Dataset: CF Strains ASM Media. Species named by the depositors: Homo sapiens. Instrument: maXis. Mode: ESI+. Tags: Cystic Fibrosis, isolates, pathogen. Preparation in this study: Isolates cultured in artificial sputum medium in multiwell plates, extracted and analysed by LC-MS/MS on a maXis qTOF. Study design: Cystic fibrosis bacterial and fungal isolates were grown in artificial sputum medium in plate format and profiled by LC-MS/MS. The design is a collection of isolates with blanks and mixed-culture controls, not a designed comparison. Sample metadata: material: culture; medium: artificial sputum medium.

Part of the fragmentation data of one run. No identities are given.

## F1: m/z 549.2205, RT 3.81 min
very strong (>50%):
286.106
strong (15-50%):
287.108; 285.129
medium (4-15%):
441.302; 417.146; 392.669; 360.040; 282.168; 280.335; 274.112; 239.115; 224.108; 206.055; 164.932; 139.036; 133.083; 84.077; 84.046

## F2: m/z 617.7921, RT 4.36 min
very strong (>50%):
546.242; 540.011; 528.757; 525.959; 525.312; 434.733; 362.879; 357.995; 329.090; 320.130; 303.095; 261.109; 244.866; 216.117; 204.102; 176.108; 175.125; 135.012

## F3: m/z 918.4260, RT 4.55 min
very strong (>50%):
884.025; 878.372; 846.013; 776.430; 767.361; 754.033; 706.335; 458.244; 455.211; 449.206; 379.162; 378.160; 349.129; 336.064; 325.113; 282.248; 225.082; 115.033

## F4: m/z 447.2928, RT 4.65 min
very strong (>50%):
447.293
medium (4-15%):
334.071; 281.122; 261.132; 244.885; 239.124; 236.118; 233.104; 228.102; 202.105; 198.149; 185.175; 164.930; 157.103; 135.947; 130.998; 130.067; 109.056

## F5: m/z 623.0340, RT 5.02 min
very strong (>50%):
623.031; 558.014; 540.004; 477.987; 475.995; 415.974
strong (15-50%):
541.014; 477.000; 455.989; 434.343; 429.988; 413.992; 393.973; 351.960; 287.948; 191.958; 166.154; 150.097

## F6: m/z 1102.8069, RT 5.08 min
very strong (>50%):
562.898; 560.896
strong (15-50%):
565.899; 564.893; 563.899; 561.900; 542.910; 540.911
medium (4-15%):
566.887; 543.907; 542.991; 541.921; 469.268; 314.193; 300.112; 203.056; 185.094; 150.063

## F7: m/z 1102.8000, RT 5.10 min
very strong (>50%):
564.895; 562.894; 560.899
strong (15-50%):
565.895; 563.899; 542.914; 540.910
medium (4-15%):
1072.055; 985.072; 642.870; 561.896; 541.912; 539.812; 539.762; 538.924; 497.240; 482.943; 315.841

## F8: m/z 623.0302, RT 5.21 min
very strong (>50%):
623.029; 540.008
strong (15-50%):
559.009; 558.016; 477.996; 475.992; 395.972; 331.953
medium (4-15%):
606.334; 437.182; 414.977; 404.096; 370.951; 370.909; 339.005; 248.989; 184.075; 149.025

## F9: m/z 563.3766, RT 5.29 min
very strong (>50%):
563.374
strong (15-50%):
324.036; 149.020; 124.998
medium (4-15%):
555.802; 485.007; 451.184; 443.246; 411.127; 388.779; 340.852; 301.218; 298.911; 217.085; 204.196; 166.978; 134.069; 130.101

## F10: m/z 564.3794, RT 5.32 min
very strong (>50%):
564.386; 268.113; 245.134; 110.071
strong (15-50%):
508.307; 470.301; 470.202; 432.994; 428.958; 393.213; 377.013; 370.201; 357.176; 344.904; 287.152; 256.867; 215.037; 195.108

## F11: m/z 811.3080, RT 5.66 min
very strong (>50%):
425.135
strong (15-50%):
426.141; 409.164
medium (4-15%):
622.167; 428.141; 427.146; 425.213; 410.163; 400.245; 388.203; 243.106; 184.067; 181.083; 126.101
weak (<4%):
532.369; 461.117; 381.892; 110.075

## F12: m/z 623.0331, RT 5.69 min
very strong (>50%):
623.030; 540.007; 477.988; 409.158
strong (15-50%):
558.013; 541.116; 478.994; 475.996; 457.980; 455.986; 415.978; 413.975; 410.164; 374.971; 351.962; 211.024; 125.998; 105.982

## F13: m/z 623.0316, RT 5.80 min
very strong (>50%):
623.033; 540.004; 282.280
strong (15-50%):
620.409; 558.018; 539.883; 477.997; 453.185; 414.963; 354.929; 308.937; 283.282; 272.939; 270.982; 266.297; 264.273; 247.934; 147.993

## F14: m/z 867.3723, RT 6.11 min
very strong (>50%):
453.167
strong (15-50%):
455.167; 454.170; 437.192
medium (4-15%):
438.196
weak (<4%):
456.395; 453.341; 453.276; 452.780; 439.194; 407.242; 326.919; 311.706; 298.132; 270.746; 242.876; 149.013; 119.088

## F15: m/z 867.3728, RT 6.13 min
very strong (>50%):
453.167
strong (15-50%):
455.167; 454.173
medium (4-15%):
437.195
weak (<4%):
823.062; 456.175; 454.244; 448.455; 448.274; 426.524; 426.040; 371.219; 340.712; 329.234; 299.685; 269.136; 133.065; 124.089

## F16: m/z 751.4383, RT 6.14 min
very strong (>50%):
437.193
strong (15-50%):
438.196
medium (4-15%):
439.201; 337.233
weak (<4%):
735.384; 436.139; 404.056; 353.892; 339.239; 338.234; 335.219; 331.217; 255.938; 231.083; 195.138; 165.067; 84.052; 46.907

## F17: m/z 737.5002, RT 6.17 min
very strong (>50%):
737.500; 437.195
strong (15-50%):
439.203; 438.197
medium (4-15%):
690.999; 617.520; 480.808; 427.304; 337.235; 326.236; 323.252; 227.079; 206.075; 192.057; 175.130; 151.009; 120.966; 117.089

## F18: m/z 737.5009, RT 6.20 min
very strong (>50%):
737.495; 438.196; 437.192
medium (4-15%):
699.037; 671.063; 644.008; 545.358; 439.201; 353.197; 324.139; 278.898; 269.067; 254.829; 220.159; 195.077; 171.113; 137.033; 121.065

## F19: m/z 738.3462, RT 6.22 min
very strong (>50%):
437.194
strong (15-50%):
438.199
medium (4-15%):
735.136; 644.008; 639.024; 439.210; 437.288; 437.250; 436.857; 435.782; 425.187; 398.203; 325.146; 277.138; 254.220; 251.092; 179.045; 118.078

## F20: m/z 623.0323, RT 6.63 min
very strong (>50%):
623.032; 540.006
strong (15-50%):
621.301; 558.024; 477.986; 475.996; 459.250; 457.983; 393.969; 372.949; 356.955; 322.274; 299.018; 283.018; 282.279; 125.997; 86.100; 80.948

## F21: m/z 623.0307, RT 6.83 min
very strong (>50%):
623.032; 540.010; 455.988
strong (15-50%):
621.404; 619.357; 563.279; 558.012; 541.014; 496.084; 477.992; 475.989; 459.253; 432.403; 415.978; 393.972; 365.304; 291.938; 261.045

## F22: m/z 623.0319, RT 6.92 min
very strong (>50%):
623.032; 540.005; 413.973
strong (15-50%):
558.011; 546.307; 540.997; 494.019; 477.991; 455.988; 391.992; 301.968; 290.798; 285.279; 283.022; 258.003; 249.040; 191.108; 105.985

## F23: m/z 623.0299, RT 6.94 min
very strong (>50%):
623.036; 283.016
strong (15-50%):
619.805; 558.021; 540.000; 510.290; 478.983; 457.978; 456.003; 393.967; 372.964; 352.992; 341.305; 292.955; 288.927; 210.133; 199.166; 165.093

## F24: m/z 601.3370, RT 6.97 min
very strong (>50%):
341.306
strong (15-50%):
343.304; 342.362; 201.185; 89.072
medium (4-15%):
599.228; 544.340; 537.390; 489.034; 421.306; 340.760; 313.992; 303.250; 291.863; 268.259; 259.006; 180.907; 99.113

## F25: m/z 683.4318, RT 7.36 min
very strong (>50%):
683.433
strong (15-50%):
390.299; 251.969
medium (4-15%):
565.848; 539.395; 495.415; 492.239; 461.259; 391.297; 386.114; 385.174; 336.878; 288.116; 242.298; 184.076; 173.082; 137.099; 133.083

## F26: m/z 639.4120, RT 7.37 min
very strong (>50%):
639.406; 184.074
strong (15-50%):
341.208; 319.222
medium (4-15%):
626.464; 526.282; 524.997; 465.244; 315.113; 286.179; 283.017; 246.159; 243.121; 237.228; 185.076; 182.944; 173.962; 124.994

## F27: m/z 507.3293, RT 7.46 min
very strong (>50%):
507.329
strong (15-50%):
138.048
medium (4-15%):
472.373; 462.258; 443.254; 381.372; 367.324; 336.332; 293.278; 218.023; 216.090; 197.003; 173.019; 155.069; 135.081; 133.083; 123.070; 102.094

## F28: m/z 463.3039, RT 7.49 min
very strong (>50%):
463.303
strong (15-50%):
353.205; 337.163
medium (4-15%):
379.201; 377.206; 364.315; 335.180; 276.930; 272.837; 203.084; 186.088; 184.069; 181.132; 178.947; 178.084; 171.056; 164.927; 147.095

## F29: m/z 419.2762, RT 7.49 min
very strong (>50%):
419.275
strong (15-50%):
333.169
medium (4-15%):
356.339; 353.192; 321.219; 293.125; 272.194; 272.148; 245.121; 235.169; 224.937; 184.071; 144.042; 122.062; 119.087; 105.071; 95.088; 52.960

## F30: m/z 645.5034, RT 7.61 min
very strong (>50%):
345.237
strong (15-50%):
346.244; 343.221
medium (4-15%):
546.354; 473.337; 397.217; 369.314; 347.253; 344.296; 344.268; 344.222; 342.211; 341.204; 339.228; 319.222; 291.087; 239.752; 218.097

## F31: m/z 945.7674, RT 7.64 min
very strong (>50%):
345.237
strong (15-50%):
346.240; 341.208
medium (4-15%):
943.988; 780.652; 714.443; 681.377; 645.502; 641.510; 537.819; 532.380; 499.140; 358.274; 347.242; 341.969; 312.244; 309.864; 219.105

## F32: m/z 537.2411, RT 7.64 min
very strong (>50%):
368.130; 321.131; 199.022
strong (15-50%):
537.235; 490.242; 445.220; 443.243; 369.137; 322.133; 184.075
medium (4-15%):
444.244; 398.168; 386.307; 237.185; 181.108; 145.048; 112.124; 59.003

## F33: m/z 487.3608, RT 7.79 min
very strong (>50%):
487.360
medium (4-15%):
371.257; 351.253; 345.237; 345.211; 318.311; 315.169; 315.145; 299.166; 229.070; 205.012; 193.141; 184.086; 179.101; 151.114; 136.125; 129.141; 124.998

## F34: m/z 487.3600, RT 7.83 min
very strong (>50%):
487.360
medium (4-15%):
468.712; 443.393; 429.275; 395.202; 379.286; 343.216; 337.207; 323.081; 316.827; 299.200; 282.279; 255.229; 221.214; 194.145; 166.129; 166.062; 131.089

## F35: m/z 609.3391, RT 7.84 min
very strong (>50%):
609.341
strong (15-50%):
467.373
medium (4-15%):
588.359; 470.992; 386.283; 378.926; 373.183; 354.338; 341.302; 341.215; 321.236; 239.238; 184.073; 155.110; 155.010; 150.087; 130.124; 109.106

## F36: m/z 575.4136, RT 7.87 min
very strong (>50%):
575.412
medium (4-15%):
562.265; 457.117; 421.236; 366.279; 365.838; 343.219; 328.322; 321.240; 316.201; 313.270; 308.147; 283.258; 277.215; 277.142; 272.164; 147.119; 120.087

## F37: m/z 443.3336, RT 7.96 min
very strong (>50%):
443.336
medium (4-15%):
379.190; 364.293; 353.231; 340.322; 338.401; 292.958; 283.261; 277.144; 240.762; 231.087; 218.026; 190.905; 187.144; 187.057; 125.003; 102.094; 86.098

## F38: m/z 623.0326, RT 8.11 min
very strong (>50%):
623.030; 540.005
strong (15-50%):
621.415; 620.420; 558.014; 477.982; 455.990; 415.965; 356.958; 304.824; 272.995; 264.270; 256.816; 252.265; 244.913; 210.176; 191.996; 125.129

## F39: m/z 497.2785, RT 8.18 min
very strong (>50%):
497.275
strong (15-50%):
441.216; 364.176; 341.329; 253.274; 184.073; 123.079; 104.102
medium (4-15%):
453.177; 450.937; 428.110; 421.212; 403.125; 364.266; 256.816; 247.158; 189.060; 163.068

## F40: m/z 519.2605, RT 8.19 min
very strong (>50%):
519.260
strong (15-50%):
517.351; 307.110; 251.070
medium (4-15%):
516.365; 494.783; 419.822; 381.216; 345.340; 333.326; 308.117; 285.178; 267.095; 242.288; 214.975; 172.014; 170.062; 138.048

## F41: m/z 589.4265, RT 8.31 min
very strong (>50%):
589.425
strong (15-50%):
294.174
medium (4-15%):
574.406; 497.280; 434.236; 419.240; 376.971; 343.220; 331.268; 305.265; 297.213; 277.218; 257.263; 256.260; 245.171; 213.111; 177.129; 140.905

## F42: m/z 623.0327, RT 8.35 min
very strong (>50%):
623.039; 558.016; 540.010; 475.994
strong (15-50%):
621.410; 619.350; 562.411; 507.290; 481.383; 477.988; 415.971; 411.978; 391.973; 331.961; 239.232; 184.072; 136.118; 133.104

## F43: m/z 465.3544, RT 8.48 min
very strong (>50%):
465.354; 368.353
strong (15-50%):
424.761; 328.326; 311.292; 102.091
medium (4-15%):
369.353; 349.208; 312.353; 263.215; 188.086; 182.161; 155.104; 151.068; 148.980; 133.072; 132.102; 104.060

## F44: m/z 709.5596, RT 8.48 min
very strong (>50%):
379.283; 353.265
strong (15-50%):
380.286; 355.283; 354.272
medium (4-15%):
707.516; 573.373; 556.581; 427.297; 379.132; 353.332; 323.189; 299.214; 273.166; 273.067; 270.315; 194.179; 171.106

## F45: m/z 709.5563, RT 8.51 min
very strong (>50%):
379.284; 353.269
strong (15-50%):
381.306; 380.288; 378.329; 354.274; 353.351; 350.346; 349.275; 349.210; 317.107; 269.163; 215.031; 209.080; 184.074; 129.103; 125.001; 95.086

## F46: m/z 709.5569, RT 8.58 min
very strong (>50%):
379.283
strong (15-50%):
380.285; 353.266
medium (4-15%):
706.526; 403.225; 354.271; 350.275; 340.321; 184.071
weak (<4%):
591.491; 394.325; 353.339; 351.273; 347.258; 342.027; 317.050; 210.078; 188.094

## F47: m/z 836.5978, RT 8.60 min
very strong (>50%):
184.075
strong (15-50%):
836.601
medium (4-15%):
834.622; 818.722; 781.560; 577.516; 553.247; 504.835; 479.311; 448.295; 387.213; 379.280; 370.342; 349.263; 331.254; 186.079; 146.983; 119.085

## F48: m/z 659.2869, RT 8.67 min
very strong (>50%):
659.285
strong (15-50%):
184.073
medium (4-15%):
657.493; 617.284; 615.355; 583.278; 515.371; 405.288; 391.170; 306.817; 264.940; 233.222; 213.059; 201.126; 191.171; 164.063; 125.005; 121.069

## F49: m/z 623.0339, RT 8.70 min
very strong (>50%):
623.032; 620.435; 540.010; 476.000; 415.964; 264.268
strong (15-50%):
558.013; 477.993; 456.005; 455.971; 414.027; 393.971; 336.950; 331.943; 265.269; 264.991; 204.964; 184.079

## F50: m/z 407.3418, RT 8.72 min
very strong (>50%):
407.343
strong (15-50%):
184.072
medium (4-15%):
387.347; 387.229; 365.170; 340.251; 319.135; 293.319; 264.270; 233.065; 195.088; 189.072; 182.086; 169.078; 164.802; 133.086; 123.083; 98.106

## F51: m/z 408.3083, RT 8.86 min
very strong (>50%):
184.072; 94.031
strong (15-50%):
385.377; 366.166; 363.242; 351.231; 299.297; 265.273; 264.265; 250.181; 196.102; 195.096; 182.082; 164.103; 136.999; 136.074; 125.003; 81.018

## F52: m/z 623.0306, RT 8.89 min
very strong (>50%):
623.033; 264.271; 184.072
strong (15-50%):
621.489; 621.355; 605.605; 581.038; 539.316; 477.215; 385.357; 384.850; 375.221; 303.895; 275.150; 217.173; 185.075; 182.955; 151.146

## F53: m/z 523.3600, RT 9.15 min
very strong (>50%):
481.249
strong (15-50%):
523.355; 521.323; 482.252
medium (4-15%):
521.387; 521.355; 482.353; 481.347; 432.349; 425.181; 405.231; 385.279; 277.254; 263.092; 210.862; 149.100; 123.043; 107.973

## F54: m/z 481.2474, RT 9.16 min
very strong (>50%):
481.246
medium (4-15%):
479.341; 466.360; 433.714; 425.184; 405.209; 369.127; 341.309; 322.806; 312.331; 309.129; 235.044; 201.171; 193.877; 98.094; 97.099; 93.077; 85.053

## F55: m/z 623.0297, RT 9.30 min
very strong (>50%):
623.034; 475.991; 282.279; 264.268
strong (15-50%):
621.436; 540.010; 477.983; 455.986; 413.973; 393.972; 281.257; 275.302; 274.932; 252.277; 249.897; 237.242; 212.919; 184.073

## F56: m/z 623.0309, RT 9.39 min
very strong (>50%):
623.033; 541.000; 540.006; 477.987; 265.269; 264.273
strong (15-50%):
621.431; 621.399; 559.022; 465.156; 455.986; 425.343; 395.969; 393.982; 363.330; 289.941; 244.972; 188.984

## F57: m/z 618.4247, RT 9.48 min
very strong (>50%):
615.475; 604.594; 372.338; 282.278; 264.265; 239.951; 87.050
strong (15-50%):
616.518; 615.439; 532.081; 283.917; 255.162; 248.246; 242.284; 186.079; 175.135; 157.128; 117.092

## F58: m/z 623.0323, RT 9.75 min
very strong (>50%):
540.006; 264.269
strong (15-50%):
623.034; 620.424; 619.364; 558.016; 478.980; 455.978; 413.991; 393.971; 377.233; 372.284; 333.948; 282.284; 265.275; 209.102; 184.046; 181.089

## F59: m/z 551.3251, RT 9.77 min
very strong (>50%):
551.327
medium (4-15%):
548.460; 530.336; 411.385; 399.390; 355.184; 295.095; 293.166; 289.177; 285.171; 277.145; 265.729; 264.268; 238.138; 231.048; 221.048; 179.107; 123.116

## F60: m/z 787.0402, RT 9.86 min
very strong (>50%):
184.074
strong (15-50%):
784.576
medium (4-15%):
787.041; 785.530; 783.573; 690.652; 688.634; 535.323; 524.378; 457.254; 302.707; 233.177; 215.143; 200.122; 186.126; 185.078; 157.128; 87.046

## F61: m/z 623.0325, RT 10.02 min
very strong (>50%):
623.035; 282.277; 264.266
strong (15-50%):
620.607; 620.358; 619.352; 558.007; 540.001; 477.989; 393.973; 377.337; 274.933; 266.277; 265.273; 252.265; 217.108; 200.048; 190.899

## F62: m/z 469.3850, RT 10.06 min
very strong (>50%):
469.388
strong (15-50%):
387.374; 297.268; 203.183; 149.056
medium (4-15%):
447.777; 447.037; 433.313; 425.281; 412.680; 368.360; 355.315; 301.167; 286.311; 194.983; 177.143; 158.129; 152.147

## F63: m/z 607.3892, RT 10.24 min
very strong (>50%):
551.324; 495.264
strong (15-50%):
607.382; 552.331; 496.276; 439.207; 282.276
medium (4-15%):
553.332; 551.403; 549.328; 497.272; 425.396; 327.334; 299.299; 279.290; 270.164; 266.277; 121.928

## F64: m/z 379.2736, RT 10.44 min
very strong (>50%):
379.273
strong (15-50%):
211.087; 124.111
medium (4-15%):
361.290; 350.341; 339.279; 267.804; 222.143; 210.075; 207.104; 206.085; 205.075; 198.765; 196.100; 195.098; 184.891; 155.066; 137.057

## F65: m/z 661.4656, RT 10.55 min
very strong (>50%):
661.467; 489.355
strong (15-50%):
659.344; 490.354; 468.368; 405.222; 195.099
medium (4-15%):
659.523; 659.452; 485.340; 459.390; 353.224; 279.281; 191.124; 189.876; 185.072; 177.122; 132.102

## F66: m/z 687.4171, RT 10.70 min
very strong (>50%):
687.415
strong (15-50%):
685.428; 633.294
medium (4-15%):
685.646; 620.520; 619.526; 589.535; 498.318; 448.994; 443.355; 413.250; 398.187; 341.307; 222.075; 161.079; 156.943; 123.046; 87.047

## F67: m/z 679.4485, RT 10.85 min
very strong (>50%):
677.410; 606.373; 605.372; 549.312
strong (15-50%):
662.448; 661.439; 661.305; 632.395; 607.381; 605.188; 551.333; 550.312; 495.267; 494.259; 493.247; 439.241; 439.206; 423.301

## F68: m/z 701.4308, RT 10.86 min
very strong (>50%):
701.430
medium (4-15%):
520.502; 265.270; 264.269
weak (<4%):
605.550; 510.339; 337.181; 291.217; 256.262; 253.269; 233.186; 214.154; 210.170; 180.106; 175.136; 171.100; 134.067; 112.040

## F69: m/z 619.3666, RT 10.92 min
very strong (>50%):
619.370
strong (15-50%):
617.543; 617.412; 602.464; 541.000; 540.012; 529.462; 525.353; 477.989; 466.434; 430.343; 413.973; 337.035; 309.325; 300.298; 278.215; 250.280; 186.967

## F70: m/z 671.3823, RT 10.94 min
very strong (>50%):
671.386
medium (4-15%):
669.622; 669.464; 669.412; 669.332; 635.431; 614.338; 609.014; 503.276; 446.369; 438.392; 354.978; 268.100; 228.916; 216.918; 175.133; 117.093; 107.084

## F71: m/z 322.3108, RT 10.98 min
very strong (>50%):
322.310
strong (15-50%):
110.060
medium (4-15%):
307.133; 303.126; 282.315; 264.228; 254.956; 231.196; 220.895; 163.114; 126.041; 97.054
weak (<4%):
124.077

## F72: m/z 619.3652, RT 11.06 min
very strong (>50%):
619.365
strong (15-50%):
617.639; 617.579; 617.540; 616.584; 574.487; 559.502; 497.307; 496.992; 477.984; 331.952; 301.004; 282.284; 247.048; 225.109; 166.172; 149.153; 149.127

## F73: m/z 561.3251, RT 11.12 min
very strong (>50%):
561.321; 559.515; 559.381
strong (15-50%):
516.312; 457.275; 310.809; 310.312; 309.346
medium (4-15%):
526.921; 509.693; 454.431; 451.220; 310.077; 299.298; 206.886; 158.962; 135.903; 87.049

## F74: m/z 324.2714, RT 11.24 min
very strong (>50%):
324.273
strong (15-50%):
112.024
medium (4-15%):
322.312; 297.061; 290.276; 285.302; 253.821; 220.206; 217.076; 215.882; 210.882; 196.111; 186.223; 168.081; 158.051; 152.999; 140.141; 98.096
